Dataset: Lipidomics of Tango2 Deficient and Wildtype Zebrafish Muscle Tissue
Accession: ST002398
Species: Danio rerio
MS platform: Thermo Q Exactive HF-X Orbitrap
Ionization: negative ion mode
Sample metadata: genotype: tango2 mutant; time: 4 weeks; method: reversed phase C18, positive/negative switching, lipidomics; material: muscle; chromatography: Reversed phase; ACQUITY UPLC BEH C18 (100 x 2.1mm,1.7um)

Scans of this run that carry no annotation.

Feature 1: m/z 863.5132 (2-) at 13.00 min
picco 367.0155: 28
picco 435.0217: 100
picco 650.0547: 32
picco 701.8558: 35

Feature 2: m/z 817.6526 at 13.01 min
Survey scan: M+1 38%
picco 60.9434: 71
picco 61.9873: 41
picco 150.0320: 38
picco 301.7158: 58
picco 401.7667: 35
picco 702.3418: 51
picco 817.6437: 100

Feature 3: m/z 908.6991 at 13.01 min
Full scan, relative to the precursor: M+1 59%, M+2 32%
picco 73.0630: 62
picco 89.0235: 100
picco 101.0233: 74
picco 179.7819: 73
picco 326.6688: 64
picco 618.8641: 80
picco 702.4906: 79
picco 719.0619: 81
picco 769.6923: 96
picco 850.8491: 68

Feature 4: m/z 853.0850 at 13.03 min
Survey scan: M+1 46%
picco 60.9406: 100
picco 81.9523: 46
picco 255.2334: 50
picco 480.2040: 47
picco 562.4706: 41
picco 701.6371: 91
picco 782.7834: 46

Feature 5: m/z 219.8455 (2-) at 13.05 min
picco 60.9431: 1
picco 129.8662: 1
picco 143.8981: 1
picco 158.8852: 1
picco 159.8937: 1
picco 160.8417: 10
picco 184.8764: 1
picco 201.8345: 1
picco 201.8788: 1
picco 202.8867: 2
picco 219.8456: 100

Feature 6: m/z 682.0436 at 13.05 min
picco 60.9419: 8
picco 60.9452: 9
picco 143.0106: 15
picco 181.0912: 4
picco 213.0143: 36
picco 343.8329: 4
picco 452.9667: 7
picco 453.0337: 100
picco 635.6115: 8
picco 650.0522: 12
picco 682.0439: 43

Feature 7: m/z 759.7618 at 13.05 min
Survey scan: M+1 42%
picco 60.9442: 8
picco 78.9580: 4
picco 103.9191: 10
picco 125.8723: 31
picco 141.8675: 14
picco 142.8754: 52
picco 147.9251: 3
picco 149.9050: 6
picco 157.8631: 7
picco 159.8778: 5
picco 167.2157: 3
picco 175.9200: 5
picco 489.2727: 4
picco 702.0640: 4
picco 759.7609: 100

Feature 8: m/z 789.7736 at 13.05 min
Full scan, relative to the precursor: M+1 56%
picco 60.9436: 29
picco 63.0782: 9
picco 65.0722: 8
picco 78.9581: 28
picco 152.9958: 20
picco 182.1713: 9
picco 219.2286: 11
picco 262.8581: 9
picco 281.2506: 16
picco 282.2524: 14
picco 283.2649: 44
picco 284.2687: 20
picco 702.5187: 18
picco 703.0688: 9
picco 727.7636: 9
picco 771.7575: 21
picco 789.7748: 100

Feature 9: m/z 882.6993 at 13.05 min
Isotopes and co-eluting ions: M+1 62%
picco 78.9580: 6
picco 168.0433: 6
picco 214.9809: 2
picco 224.0683: 4
picco 255.2340: 5
picco 281.2491: 100
picco 309.2808: 5
picco 393.3755: 32
picco 690.4735: 3
picco 702.5034: 3

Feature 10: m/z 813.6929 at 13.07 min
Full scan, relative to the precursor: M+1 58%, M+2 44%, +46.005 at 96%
picco 56.9111: 8
picco 60.9435: 22
picco 78.9581: 100
picco 86.0462: 9
picco 168.0430: 73
picco 181.1254: 9
picco 301.7033: 27
picco 531.2266: 9
picco 673.2470: 9
picco 702.1239: 19
picco 813.6854: 27

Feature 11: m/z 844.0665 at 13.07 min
picco 59.0128: 43
picco 61.9872: 20
picco 89.0232: 40
picco 213.2674: 18
picco 215.9448: 100
picco 215.9713: 75
picco 283.2600: 18

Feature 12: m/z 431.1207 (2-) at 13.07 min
picco 53.0297: 4
picco 53.4456: 3
picco 53.9454: 3
picco 60.9442: 8
picco 66.8388: 3
picco 113.6388: 3
picco 122.3895: 3
picco 139.1606: 3
picco 143.0494: 7
picco 171.0561: 5
picco 173.0579: 42
picco 187.0979: 5
picco 199.0376: 64
picco 215.3895: 3
picco 231.0107: 5
picco 231.0753: 100
picco 350.9904: 5
picco 370.9904: 6
picco 390.9923: 11
picco 411.0052: 16
picco 420.8367: 4
picco 431.1145: 20

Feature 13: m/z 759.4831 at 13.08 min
picco 60.9384: 10
picco 60.9415: 21
picco 65.0107: 8
picco 103.9194: 17
picco 108.1402: 8
picco 125.8724: 59
picco 141.8676: 27
picco 142.8753: 100
picco 147.9244: 10
picco 149.9048: 17
picco 157.8620: 9
picco 159.9612: 8
picco 214.0589: 8
picco 338.9902: 11
picco 701.3880: 13
picco 759.4930: 15

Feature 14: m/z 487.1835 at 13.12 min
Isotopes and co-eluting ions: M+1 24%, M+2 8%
picco 60.9425: 4
picco 60.9456: 8
picco 73.0398: 62
picco 85.0397: 7
picco 105.0028: 3
picco 173.0587: 9
picco 246.0250: 3
picco 259.1068: 100
picco 259.2255: 3
picco 301.1196: 3
picco 317.0251: 3
picco 322.9963: 5
picco 406.9992: 4
picco 426.9833: 5
picco 446.9903: 5
picco 466.9965: 4
picco 487.1833: 69

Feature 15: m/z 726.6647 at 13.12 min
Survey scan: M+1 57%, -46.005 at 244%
picco 60.9418: 25
picco 60.9449: 33
picco 281.2485: 100
picco 290.8518: 21
picco 352.0986: 18
picco 366.3736: 38
picco 367.3584: 29
picco 408.3840: 34
picco 410.4001: 95
picco 417.0078: 19
picco 422.4025: 78
picco 680.6568: 63

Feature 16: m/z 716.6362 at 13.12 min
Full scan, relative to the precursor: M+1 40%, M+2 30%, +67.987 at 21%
picco 58.9035: 21
picco 69.0807: 20
picco 219.0802: 100
picco 253.2184: 22
picco 255.2335: 24
picco 334.2485: 20
picco 620.8973: 22

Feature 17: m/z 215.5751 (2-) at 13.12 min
picco 73.1993: 2
picco 82.8549: 2
picco 94.9313: 3
picco 108.1729: 2
picco 116.9951: 5
picco 125.8724: 100
picco 126.8801: 7
picco 128.9950: 7
picco 141.9117: 2
picco 142.6297: 2
picco 153.1272: 3
picco 157.8626: 26
picco 159.0425: 4
picco 166.9919: 9
picco 170.8719: 3
picco 182.8580: 15
picco 194.9872: 23
picco 195.0061: 5
picco 219.0555: 5
picco 219.0810: 8

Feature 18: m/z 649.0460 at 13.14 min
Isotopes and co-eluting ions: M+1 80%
picco 60.9400: 2
picco 60.9432: 2
picco 213.0152: 4
picco 281.2495: 3
picco 301.7075: 3
picco 347.0135: 3
picco 367.0216: 2
picco 387.0253: 2
picco 435.0223: 19
picco 501.0204: 2
picco 580.0553: 3
picco 629.0403: 3
picco 649.0463: 100

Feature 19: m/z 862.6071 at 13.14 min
picco 60.9441: 100
picco 213.0148: 47
picco 228.9532: 33
picco 531.3118: 29
picco 701.7357: 57

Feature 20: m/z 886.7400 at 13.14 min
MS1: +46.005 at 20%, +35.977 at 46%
picco 71.0127: 41
picco 89.0234: 100
picco 101.0233: 29
picco 113.0236: 23
picco 188.9976: 14
picco 204.1740: 14
picco 245.2073: 14
picco 301.7067: 45
picco 365.3804: 22
picco 466.4260: 40
picco 554.0049: 14
picco 696.2342: 14
picco 701.9131: 19

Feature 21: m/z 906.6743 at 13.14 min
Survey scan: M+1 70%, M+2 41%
picco 281.2492: 100
picco 367.3589: 32
picco 541.6702: 9
picco 585.3369: 8
picco 701.8185: 18
picco 707.9359: 9
picco 810.0474: 10
picco 828.6424: 8
picco 856.6837: 12

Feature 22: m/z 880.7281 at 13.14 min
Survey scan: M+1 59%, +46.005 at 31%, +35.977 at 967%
picco 71.0127: 49
picco 89.0233: 100
picco 101.0234: 39
picco 101.8773: 14
picco 113.0234: 22
picco 119.0341: 39
picco 159.8498: 15
picco 255.2335: 22
picco 271.8079: 15
picco 657.1086: 14
picco 691.9557: 15
picco 701.8470: 31

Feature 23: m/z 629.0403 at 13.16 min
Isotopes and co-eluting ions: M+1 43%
picco 53.0603: 1
picco 57.0561: 1
picco 60.9459: 4
picco 219.1450: 1
picco 276.2019: 1
picco 359.3763: 1
picco 483.7902: 1
picco 501.0127: 1
picco 609.0319: 3
picco 629.0392: 100

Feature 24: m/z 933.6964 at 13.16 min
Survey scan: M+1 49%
picco 230.9015: 63
picco 301.7094: 100
picco 408.0044: 61
picco 702.9973: 89
picco 809.6143: 75
picco 839.8677: 73

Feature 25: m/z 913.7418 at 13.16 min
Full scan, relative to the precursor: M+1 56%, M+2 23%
picco 78.9580: 100
picco 168.0425: 82
picco 320.8034: 9
picco 322.1654: 10
picco 498.6101: 9
picco 702.6344: 17
picco 749.0223: 11
picco 853.7115: 43

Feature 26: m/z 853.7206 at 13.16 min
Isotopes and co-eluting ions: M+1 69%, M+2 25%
picco 78.9580: 100
picco 152.9570: 5
picco 168.0426: 77
picco 175.9005: 6
picco 213.0145: 8
picco 219.0899: 20
picco 853.7167: 32

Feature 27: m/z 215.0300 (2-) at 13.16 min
picco 59.8781: 6
picco 74.3481: 6
picco 78.9177: 7
picco 87.2620: 5
picco 116.9953: 14
picco 122.8942: 10
picco 125.8724: 94
picco 126.8806: 7
picco 128.9954: 22
picco 153.1280: 18
picco 154.5356: 6
picco 157.8625: 28
picco 159.0417: 13
picco 166.9925: 42
picco 167.0100: 11
picco 170.8695: 7
picco 171.1023: 8
picco 182.8592: 100
picco 186.8984: 9
picco 194.9877: 78
picco 195.0071: 20
picco 197.1185: 14
picco 215.0334: 9
picco 219.0852: 32

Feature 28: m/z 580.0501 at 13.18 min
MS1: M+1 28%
picco 60.8978: 1
picco 60.9462: 1
picco 215.1213: 1
picco 215.1541: 6
picco 215.1863: 1
picco 271.2275: 1
picco 367.0350: 9
picco 435.8862: 1
picco 471.0278: 1
picco 491.0491: 1
picco 559.0369: 2
picco 560.0421: 3
picco 580.0502: 100

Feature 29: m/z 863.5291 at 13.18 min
picco 111.9804: 19
picco 213.0142: 58
picco 218.1086: 100
picco 347.0185: 20
picco 435.0253: 21
picco 776.0380: 21

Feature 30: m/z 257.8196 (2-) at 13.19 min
picco 219.8456: 46
picco 221.8425: 100
picco 257.8196: 3

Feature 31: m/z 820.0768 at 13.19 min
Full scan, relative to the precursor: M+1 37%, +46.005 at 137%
picco 60.9429: 31
picco 60.9461: 12
picco 269.2500: 17
picco 285.7805: 14
picco 350.9863: 14
picco 701.3250: 20
picco 780.3506: 16
picco 820.0790: 100

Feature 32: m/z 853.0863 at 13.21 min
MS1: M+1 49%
picco 68.9861: 13
picco 78.9581: 100
picco 134.9576: 14
picco 168.0432: 61
picco 213.0145: 21
picco 218.1455: 84
picco 318.9492: 17
picco 491.0597: 16
picco 604.2259: 13
picco 853.0966: 95

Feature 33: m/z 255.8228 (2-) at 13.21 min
picco 217.8499: 2
picco 219.8456: 100

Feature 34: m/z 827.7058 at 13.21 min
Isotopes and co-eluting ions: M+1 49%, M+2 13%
picco 58.9921: 3
picco 60.9397: 5
picco 60.9428: 3
picco 78.9581: 100
picco 168.0426: 74
picco 231.8895: 3
picco 251.0987: 3
picco 380.9053: 3
picco 702.3660: 3
picco 827.7010: 36

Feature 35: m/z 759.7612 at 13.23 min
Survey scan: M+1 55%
picco 60.9433: 23
picco 195.2346: 8
picco 322.7613: 8
picco 702.0915: 12
picco 759.7626: 100

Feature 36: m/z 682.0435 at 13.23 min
picco 59.0639: 3
picco 83.0494: 3
picco 108.0134: 2
picco 109.0394: 2
picco 143.0107: 18
picco 213.0146: 34
picco 218.9568: 10
picco 218.9821: 6
picco 233.7892: 3
picco 239.0117: 5
picco 267.2343: 3
picco 274.1109: 3
picco 352.3685: 3
picco 409.4511: 3
picco 423.4081: 4
picco 425.0249: 4
picco 453.0335: 100
picco 650.0551: 9
picco 682.0431: 47

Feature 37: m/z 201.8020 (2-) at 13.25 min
picco 159.8932: 11
picco 164.8357: 100
picco 166.8328: 30
picco 201.8019: 80
picco 219.8457: 2

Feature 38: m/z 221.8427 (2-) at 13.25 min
picco 60.9427: 1
picco 118.8986: 1
picco 121.0285: 1
picco 154.9918: 1
picco 161.8936: 1
picco 162.8386: 10
picco 176.8364: 4
picco 176.9047: 1
picco 177.0352: 1
picco 177.9132: 1
picco 184.8759: 1
picco 186.8737: 1
picco 201.8799: 1
picco 202.8860: 1
picco 203.8317: 2
picco 203.8769: 1
picco 204.8833: 1
picco 219.8450: 1
picco 221.8424: 100

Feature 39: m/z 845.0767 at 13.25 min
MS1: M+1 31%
picco 60.9401: 100
picco 255.2305: 39
picco 269.2484: 55
picco 431.6711: 44
picco 480.9806: 36
picco 605.4918: 39
picco 701.8674: 59
picco 845.0737: 64

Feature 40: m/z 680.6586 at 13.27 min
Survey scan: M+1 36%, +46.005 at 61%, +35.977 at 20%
picco 60.9429: 20
picco 60.9458: 21
picco 128.8356: 21
picco 189.0721: 16
picco 213.0146: 36
picco 267.2346: 20
picco 281.2492: 35
picco 301.7060: 34
picco 352.2055: 14
picco 367.3635: 22
picco 381.3748: 18
picco 396.3865: 28
picco 408.3875: 32
picco 410.3988: 23
picco 422.4023: 34
picco 452.0372: 100
picco 680.6573: 39

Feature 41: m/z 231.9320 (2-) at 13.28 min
picco 60.7831: 6
picco 60.7862: 5
picco 84.9377: 21
picco 85.9459: 7
picco 99.9248: 98
picco 100.9326: 41
picco 101.9408: 6
picco 113.9408: 9
picco 115.9199: 64
picco 116.9278: 51
picco 127.8694: 33
picco 128.8781: 4
picco 128.9278: 6
picco 129.9356: 34
picco 141.9350: 8
picco 142.9435: 31
picco 143.9515: 52
picco 144.9227: 23
picco 147.9465: 12
picco 157.9308: 15
picco 159.8599: 6
picco 160.0456: 6
picco 175.9413: 100
picco 181.8964: 4
picco 186.9338: 45
picco 187.9417: 66
picco 215.7451: 32
picco 218.9248: 9

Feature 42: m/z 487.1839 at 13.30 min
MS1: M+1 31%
picco 60.9428: 7
picco 60.9458: 5
picco 73.0398: 69
picco 85.0399: 10
picco 173.0578: 8
picco 259.1068: 100
picco 290.0933: 3
picco 332.7477: 4
picco 386.9859: 4
picco 448.0755: 4
picco 467.1702: 3
picco 487.1837: 63

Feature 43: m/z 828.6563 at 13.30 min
picco 60.9432: 17
picco 78.9581: 75
picco 168.0429: 43
picco 281.2494: 100
picco 367.3596: 25
picco 389.0043: 7
picco 701.3274: 8

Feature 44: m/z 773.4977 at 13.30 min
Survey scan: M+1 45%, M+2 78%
picco 78.9577: 5
picco 101.1210: 5
picco 103.9196: 13
picco 125.8723: 50
picco 141.8564: 5
picco 141.8667: 24
picco 142.8753: 100
picco 147.9252: 6
picco 149.9038: 6
picco 157.8631: 10
picco 158.8651: 5
picco 159.8778: 9
picco 175.9201: 10
picco 219.0887: 22
picco 503.2825: 5
picco 587.9421: 5
picco 773.5045: 23

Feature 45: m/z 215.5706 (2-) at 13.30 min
picco 59.0127: 3
picco 60.5899: 4
picco 61.9874: 3
picco 91.9623: 3
picco 116.9953: 5
picco 122.8937: 5
picco 125.8725: 100
picco 126.8804: 5
picco 127.8711: 3
picco 128.9950: 6
picco 134.2921: 2
picco 146.0290: 3
picco 153.1279: 4
picco 153.7407: 2
picco 157.8625: 31
picco 159.0425: 5
picco 166.9925: 13
picco 170.8717: 4
picco 182.8593: 16
picco 194.9877: 18
picco 195.0063: 5
picco 197.1183: 3
picco 219.0789: 12

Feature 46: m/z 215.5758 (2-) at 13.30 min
picco 50.3803: 2
picco 60.5887: 5
picco 61.9873: 3
picco 83.8463: 2
picco 85.4751: 2
picco 99.9254: 2
picco 106.2707: 2
picco 120.4558: 2
picco 122.8932: 6
picco 125.8725: 100
picco 126.8806: 7
picco 128.9950: 7
picco 153.1278: 2
picco 157.8624: 32
picco 159.0423: 5
picco 164.9956: 2
picco 166.9927: 11
picco 170.8708: 4
picco 175.0013: 2
picco 182.8590: 14
picco 194.9875: 25
picco 195.0063: 4
picco 197.1186: 3
picco 201.8647: 2
picco 219.0607: 8
picco 219.0840: 5

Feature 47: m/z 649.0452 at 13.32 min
picco 60.9435: 10
picco 62.0160: 4
picco 102.9503: 5
picco 118.0550: 4
picco 237.2225: 38
picco 263.2373: 22
picco 266.2490: 8
picco 349.3466: 29
picco 362.8164: 4
picco 366.3743: 20
picco 367.3592: 13
picco 392.3907: 100
picco 393.3930: 13
picco 408.3845: 12
picco 435.0252: 19
picco 465.0096: 5
picco 600.6085: 6
picco 618.6219: 9
picco 649.0452: 98

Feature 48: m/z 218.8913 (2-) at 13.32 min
picco 57.7491: 8
picco 60.0167: 7
picco 60.5909: 19
picco 61.9873: 11
picco 78.9715: 10
picco 92.9958: 9
picco 109.0990: 11
picco 129.8675: 13
picco 132.9899: 18
picco 142.8983: 12
picco 142.9924: 12
picco 152.9965: 12
picco 154.9926: 10
picco 157.8858: 9
picco 158.8939: 15
picco 160.8417: 94
picco 170.9873: 45
picco 171.0046: 10
picco 172.8828: 11
picco 174.9896: 100
picco 175.0375: 26
picco 178.9922: 64
picco 179.0090: 13
picco 190.9928: 38
picco 198.9815: 57
picco 198.9999: 76
picco 201.8353: 32

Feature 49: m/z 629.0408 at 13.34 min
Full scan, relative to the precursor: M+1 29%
picco 60.9432: 2
picco 60.9462: 2
picco 78.1101: 1
picco 78.9235: 1
picco 98.8900: 1
picco 122.1568: 1
picco 388.2334: 1
picco 436.9911: 1
picco 609.0278: 2
picco 629.0392: 100

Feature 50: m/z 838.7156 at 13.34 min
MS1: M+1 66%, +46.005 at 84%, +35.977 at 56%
picco 59.0128: 100
picco 60.9421: 19
picco 60.9453: 28
picco 71.0128: 47
picco 72.9605: 11
picco 89.0234: 91
picco 101.0236: 49
picco 112.0057: 13
picco 113.0236: 23
picco 119.0341: 22
picco 152.9953: 12
picco 283.2653: 25
picco 437.4256: 13
picco 466.1356: 12
picco 702.9550: 28
picco 740.6240: 13

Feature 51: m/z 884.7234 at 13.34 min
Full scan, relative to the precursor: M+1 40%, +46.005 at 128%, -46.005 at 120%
picco 71.0127: 44
picco 89.0236: 100
picco 101.0235: 68
picco 136.8716: 34
picco 184.9647: 39
picco 219.0166: 34
picco 290.8386: 38
picco 413.3997: 44
picco 426.1875: 42
picco 464.7189: 38
picco 617.5364: 39
picco 693.6522: 51
picco 702.3416: 50
